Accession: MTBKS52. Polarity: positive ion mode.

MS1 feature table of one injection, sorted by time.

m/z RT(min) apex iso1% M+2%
159.965 6.44 1.4e1 - -
149.038 6.44 4.1e0 - -
419.102 6.46 4.3e1 - -
729.212 6.48 1.5e1 - -
405.106 6.48 1.3e1 - -
303.891 6.49 9.1e0 - -
112.957 6.50 1.1e1 - -
100.507 6.51 1.6e1 - -
143.959 6.51 1.2e1 - -
199.992 6.52 8.1e0 - -
116.974 6.52 5.1e0 - -
115.966 6.53 1.5e1 - -
112.015 6.55 3.5e1 - -
169.977 6.55 1.6e1 - -
154.989 6.56 1.7e1 - -
111.519 6.56 1.1e1 - -
171.994 6.57 2.2e1 - -
156.971 6.58 1.1e1 - -
140.998 6.58 5.1e0 - -
117.961 6.59 1.4e1 - -
184.986 6.59 9.1e0 - -
111.088 6.59 4.1e0 - -
117.930 6.60 7.1e0 - -
801.275 6.60 7.1e0 - -
141.963 6.60 4.2e1 - -
115.963 6.60 1.3e1 - -
271.211 6.60 1.2e1 - -
113.016 6.60 7.1e0 - -
145.932 6.61 1.6e1 - -
165.984 6.62 6.4e0 - -
169.981 6.63 1.7e1 - -
114.974 6.64 1.4e1 - -
130.010 6.64 1.1e1 - -
729.376 6.64 7.1e0 - -
142.962 6.64 6.2e0 - -
613.170 6.64 3.0e0 - -
111.516 6.65 7.1e0 - -
695.274 6.65 4.1e0 - -
110.020 6.66 2.3e1 - -
202.093 6.66 7.1e0 - -
